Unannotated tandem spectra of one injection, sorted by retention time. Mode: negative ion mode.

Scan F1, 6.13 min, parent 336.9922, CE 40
116.9944 37
140.9954 28
166.9919 39
173.0013 47
190.9919 32
193.0075 43
202.9928 29
204.9890 71
213.0148 45
228.9882 53
232.9832 100
240.9883 39
252.9893 58
256.9811 66
268.9817 50
276.9865 58
296.9955 43
316.9869 74

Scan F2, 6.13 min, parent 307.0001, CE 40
92.9946 10
102.9555 24
116.9944 8
152.9954 10
154.9917 10
173.0020 11
178.9918 9
190.9923 16
216.9886 47
218.9868 18
226.9920 16
238.9918 13
240.9884 10
242.9853 9
247.0024 17
266.9850 100
286.9907 42
307.0020 31

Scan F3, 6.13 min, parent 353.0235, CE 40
92.9945 24
96.9591 27
102.9474 41
146.9376 32
178.9922 43
204.9889 25
209.0022 27
216.9885 38
228.9882 100
244.9804 24
248.9956 79
252.9883 26
264.9878 54
266.9859 44
269.0044 32
292.9803 43
312.9868 46
332.9847 33

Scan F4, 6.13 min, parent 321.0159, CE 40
92.9944 22
116.9272 41
166.9920 19
194.9864 16
204.9889 23
212.9965 16
216.9885 64
220.0258 19
232.9802 22
236.9948 38
240.9884 100
252.9872 55
254.9846 23
260.9980 56
272.9966 20
280.9842 37
281.0107 34
300.9918 57

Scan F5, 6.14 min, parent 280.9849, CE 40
116.9944 12
128.9944 6
144.9894 5
164.9954 6
166.9917 13
173.0013 5
190.9928 6
194.9866 12
200.9964 10
204.9886 15
212.9965 6
216.9886 9
221.0040 11
232.9824 23
240.9883 100
252.9872 6
260.9957 45
280.9837 41

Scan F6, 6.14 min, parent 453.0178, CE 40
78.9577 8
92.9941 7
112.9843 100
152.9950 6
178.9925 6
180.9717 16
216.9894 7
240.9881 23
248.9593 29
260.9957 7
268.9842 14
285.2065 12
288.9910 9
308.9964 10
328.9833 7
352.9857 8
412.9837 7
453.0127 28

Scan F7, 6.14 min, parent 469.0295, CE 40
68.9945 15
78.9578 41
96.9681 17
209.0013 13
216.9885 13
228.9888 19
264.9876 100
266.9865 22
276.9892 15
278.9857 30
284.9967 74
305.0031 61
325.0083 51
344.9745 18
345.0155 28
364.9813 13
384.9948 14
388.9885 14

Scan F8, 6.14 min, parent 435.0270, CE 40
78.9577 7
92.9944 4
167.0101 5
202.9915 6
216.9887 5
218.8538 10
222.9984 6
240.9882 7
250.9925 6
266.9868 5
267.2328 100
271.0005 5
290.9825 9
326.9891 4
354.9857 5
374.9909 6
394.9936 6
415.0007 4

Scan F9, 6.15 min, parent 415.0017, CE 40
202.9915 71
222.9984 68
230.9860 44
240.9879 44
250.9932 98
266.9862 28
268.9843 27
271.0003 84
288.9906 23
291.0053 58
306.9824 21
311.0163 39
314.9896 20
354.9866 33
370.9554 42
374.9916 34
394.9969 38
415.0007 100

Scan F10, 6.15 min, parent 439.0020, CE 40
178.9924 34
216.9899 46
223.0001 31
226.9916 33
228.9894 46
248.9965 29
250.9929 39
262.9909 30
264.9881 30
266.9879 50
272.9199 31
290.9866 30
302.9866 41
334.9962 44
378.9982 43
398.9901 45
419.0060 53
420.9572 100

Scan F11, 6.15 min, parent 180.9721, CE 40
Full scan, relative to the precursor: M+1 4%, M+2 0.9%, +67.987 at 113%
68.9944 9
84.9896 2
92.9189 4
92.9937 2
94.9925 2
104.9946 2
108.9892 1
112.9844 100
116.9944 1
130.9912 2
132.9894 7
136.9090 2
136.9829 2
140.9946 9
152.9954 2
160.9848 6
161.0012 11

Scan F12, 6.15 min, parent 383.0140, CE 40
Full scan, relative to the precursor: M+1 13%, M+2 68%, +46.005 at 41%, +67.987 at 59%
190.9919 75
210.9983 46
214.9927 19
218.9861 50
228.9880 36
231.0064 25
238.9929 100
256.9831 38
258.9999 73
266.9844 28
274.9901 22
279.0112 58
299.0115 20
302.9852 50
314.9830 26
322.9921 41
342.9880 39
362.9934 49

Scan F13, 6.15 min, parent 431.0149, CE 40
78.9578 100
190.9919 40
202.9919 42
218.9874 49
219.9109 77
222.9996 68
226.9919 39
238.9927 33
240.9890 37
243.0045 41
246.9993 64
266.9844 39
302.9881 33
306.9818 43
350.9890 33
370.9920 33
390.9895 55
411.0002 54

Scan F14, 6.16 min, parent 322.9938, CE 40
130.9913 30
154.9915 22
178.9917 100
192.9882 34
198.9984 84
214.9920 47
216.9883 76
219.0049 70
235.0005 29
239.0136 34
242.9858 44
254.9830 37
262.9927 63
282.9804 70
283.0041 41
302.9883 62
303.0072 35
322.9928 100

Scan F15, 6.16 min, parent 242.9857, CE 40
92.9945 13
116.9943 4
118.9649 8
128.9946 6
146.9600 34
166.9916 8
174.9551 47
182.9853 3
183.0042 3
194.9868 12
202.9923 19
203.0117 4
211.0425 4
211.1327 3
214.9922 3
222.9796 7
222.9975 15
242.9847 100

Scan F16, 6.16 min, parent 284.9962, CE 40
68.9943 9
92.9945 12
128.9949 12
154.9917 12
166.9919 9
176.9952 10
178.9916 61
194.9866 11
197.0016 11
214.9925 9
216.9887 91
224.9957 16
236.9951 8
244.9825 99
256.9835 24
264.9886 100
268.9426 11
284.9977 65

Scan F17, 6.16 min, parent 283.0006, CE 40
116.9945 30
128.9946 33
156.9892 21
166.9917 54
176.9952 18
178.9916 34
194.9869 69
198.9986 22
202.9922 50
214.9923 56
216.9885 100
222.9808 39
222.9989 63
234.9992 33
242.9832 81
243.0091 26
254.9848 41
262.9948 81

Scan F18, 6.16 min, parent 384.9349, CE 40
92.9941 8
112.9843 100
166.9912 7
180.9716 11
216.9887 11
221.0037 8
232.9829 8
240.9875 35
248.9599 14
260.9958 20
276.9872 11
278.9840 9
281.0044 19
304.9817 12
324.9886 14
339.1808 7
344.9865 13
364.9854 13

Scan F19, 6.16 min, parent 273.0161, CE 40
92.9944 10
116.9945 29
128.9945 10
140.9944 8
164.9952 12
166.9914 32
169.0073 19
178.9915 9
185.0004 18
186.9983 10
202.9914 9
204.9881 37
205.0077 14
212.9967 26
232.9827 84
233.0033 19
244.9826 11
252.9875 100

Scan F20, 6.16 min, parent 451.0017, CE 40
190.9914 20
219.7901 46
226.9920 53
228.9884 28
240.9886 64
246.9984 77
253.2168 26
267.0075 53
278.9858 58
287.0145 42
306.9811 100
307.0177 43
326.9838 54
327.0237 32
341.9871 22
346.9940 35
418.9617 26
451.0042 58

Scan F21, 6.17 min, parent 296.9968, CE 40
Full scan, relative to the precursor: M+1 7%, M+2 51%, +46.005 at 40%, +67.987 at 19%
68.9945 43
112.9844 43
116.9944 9
140.9945 16
190.9917 20
209.0020 9
216.9897 10
218.0053 12
228.1600 14
228.9886 56
229.1643 10
236.9945 12
248.9966 18
250.1424 18
251.1454 12
256.9821 81
276.9885 69
296.9951 100

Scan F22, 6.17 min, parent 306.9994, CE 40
68.9944 8
92.9946 8
102.9555 21
116.9946 9
152.9957 9
154.9913 9
178.9920 8
190.9922 12
202.9924 8
216.9888 42
218.9866 19
226.9922 16
238.9931 12
240.9884 13
242.9828 8
247.0030 17
266.9848 100
286.9908 42

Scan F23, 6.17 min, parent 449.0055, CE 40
116.9950 28
190.9920 27
214.9928 28
219.0217 86
228.9892 29
238.9936 30
240.9874 56
256.9859 37
260.9976 30
264.9868 78
278.9880 29
281.0023 36
281.2493 36
284.9973 63
305.0026 50
408.9956 32
428.9995 37
449.0043 100

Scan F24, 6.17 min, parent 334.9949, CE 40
115.9193 28
116.9943 22
130.9430 24
178.9918 27
186.9981 18
190.9920 39
210.9987 41
216.9888 20
226.9918 31
228.9886 63
231.0077 27
244.9832 18
247.0029 22
266.9848 66
274.9931 42
294.9774 80
314.9835 78
334.9951 100

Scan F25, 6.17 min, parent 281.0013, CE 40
116.9944 12
128.9948 6
164.9954 6
166.9915 14
173.0012 6
194.9868 11
197.0019 6
200.9964 10
204.9888 16
212.9962 7
216.9887 10
221.0034 12
232.9825 22
240.9884 100
252.9882 7
260.9785 12
260.9951 44
281.0023 52

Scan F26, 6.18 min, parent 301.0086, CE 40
116.9945 27
128.9946 12
164.9956 11
166.9916 23
194.9866 20
197.0020 15
204.9886 22
214.9924 12
216.9891 25
221.0035 12
232.9818 39
240.9884 100
252.9884 35
260.9770 21
261.0009 47
280.9859 45
281.0048 42
284.9934 20

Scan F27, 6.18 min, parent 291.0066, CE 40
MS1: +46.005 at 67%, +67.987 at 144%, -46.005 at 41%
92.9944 20
116.9944 23
154.9910 24
166.9916 52
180.9892 19
186.9981 74
202.9920 66
204.9886 100
207.0048 41
218.7988 21
223.0000 45
223.0962 29
230.9856 63
240.9877 29
242.9832 24
250.9931 94
270.9803 65
271.0087 42

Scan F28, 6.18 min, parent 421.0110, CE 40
78.9579 22
92.9945 15
102.9472 17
146.9373 13
152.9948 38
228.9883 27
253.2169 100
256.9809 23
264.9888 15
266.9868 16
276.9886 21
292.9854 14
296.9952 17
340.9873 15
360.9902 14
380.9869 17
400.9982 18
421.0055 38

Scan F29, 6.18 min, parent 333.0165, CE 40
140.9942 40
178.9920 63
188.9959 43
206.9866 36
209.0024 44
216.9882 84
219.1339 34
224.9964 29
228.9868 54
229.0114 47
244.9808 59
252.9872 100
264.9931 66
266.9843 40
272.9998 88
292.9859 66
293.0022 47
312.9952 92

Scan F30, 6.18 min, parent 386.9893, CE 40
202.9919 65
216.9884 55
222.9984 100
240.9875 21
243.0057 81
254.9844 26
263.0126 69
266.9854 19
278.9873 21
282.9814 50
283.0176 26
286.9922 20
302.9885 27
307.0013 20
326.9925 25
346.9846 17
366.9896 27
386.9948 51

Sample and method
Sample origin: Edwardsiella tarda
Instrument: Agilent 6470A
Time: 5 h
Medium: M9 minimal medium
Material: Bacterial cells
Treatment: exogenous L-arginine
Strain: ATCC 15947
Run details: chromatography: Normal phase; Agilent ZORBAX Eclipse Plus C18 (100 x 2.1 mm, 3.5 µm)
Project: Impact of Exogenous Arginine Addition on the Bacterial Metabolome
